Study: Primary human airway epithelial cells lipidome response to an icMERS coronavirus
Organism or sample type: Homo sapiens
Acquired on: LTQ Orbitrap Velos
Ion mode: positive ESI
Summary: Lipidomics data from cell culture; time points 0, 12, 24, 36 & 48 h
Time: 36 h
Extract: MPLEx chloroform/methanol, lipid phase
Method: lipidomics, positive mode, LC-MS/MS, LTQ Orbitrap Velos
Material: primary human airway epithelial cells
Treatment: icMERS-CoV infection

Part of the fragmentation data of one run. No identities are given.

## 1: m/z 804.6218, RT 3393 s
**++++ (> 50 %)** 619.684
**++ (4–15 %)** 184.025 605.624 663.671 745.647 786.736
**+ (≤ 4 %)** 246.155 744.738 746.787 770.643 787.825

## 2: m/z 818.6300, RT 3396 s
**++++ (> 50 %)** 633.679
**+++ (15–50 %)** 632.692
**++ (4–15 %)** 631.681 759.592
**+ (≤ 4 %)** 184.017 677.718 760.786 800.774

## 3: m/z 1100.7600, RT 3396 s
**++++ (> 50 %)** 612.690 613.716 614.706 938.889
**+++ (15–50 %)** 595.706 758.772 759.681 775.783 776.881 937.922
**++ (4–15 %)** 594.808 596.771 774.770 1082.978

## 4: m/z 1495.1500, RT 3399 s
**++++ (> 50 %)** 734.682 760.706
**+++ (15–50 %)** 735.703 761.680 774.682
**++ (4–15 %)** 748.721 749.728 759.937 775.763 917.774 943.804 1435.323 1436.357
**+ (≤ 4 %)** 944.782

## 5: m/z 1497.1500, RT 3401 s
**++++ (> 50 %)** 734.735 735.709 736.700 760.717 761.709 762.688
**+++ (15–50 %)** 775.740
**++ (4–15 %)** 737.699 748.730 749.724 750.707 763.699 776.796 1437.393

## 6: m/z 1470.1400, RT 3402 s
**++++ (> 50 %)** 734.695 735.707
**+++ (15–50 %)** 736.718
**++ (4–15 %)** 748.668 749.733 917.790 918.805 1410.296
**+ (≤ 4 %)** 750.792 1411.332

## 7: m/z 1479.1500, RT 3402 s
**++++ (> 50 %)** 718.703 719.670 760.705
**+++ (15–50 %)** 734.791 744.713 761.720
**++ (4–15 %)** 717.888 732.681 735.689 745.694 774.756 775.763 943.879 944.875

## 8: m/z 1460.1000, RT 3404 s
**++++ (> 50 %)** 718.779 760.716
**+++ (15–50 %)** 742.857 744.799
**++ (4–15 %)** 577.513 716.885 730.779 735.748 756.848 799.064 909.750 926.105 1442.054 1443.365

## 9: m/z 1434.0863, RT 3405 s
**++++ (> 50 %)** 718.776 734.699 760.793
**+++ (15–50 %)** 674.468 716.602
**++ (4–15 %)** 563.584 590.647 690.808 717.786 730.660 758.769 885.822 899.850 1169.093

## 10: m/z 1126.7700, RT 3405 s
**++++ (> 50 %)** 785.643
**+++ (15–50 %)** 559.608 622.803 760.842 784.852 812.028 944.040 1006.960 1118.400
**++ (4–15 %)** 505.593 604.576 797.511 965.156 1108.985

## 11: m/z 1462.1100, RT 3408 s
**++++ (> 50 %)** 884.795 885.740
**+++ (15–50 %)** 718.846 744.749 760.835 761.715 762.830
**++ (4–15 %)** 308.132 716.716 719.750 745.732 746.807 756.995 901.723

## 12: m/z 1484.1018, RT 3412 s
**++++ (> 50 %)** 760.807
**+++ (15–50 %)** 721.711 735.722 737.829 782.755 783.725
**++ (4–15 %)** 601.786 718.842 724.639 734.739 736.842 747.547 749.781 784.843
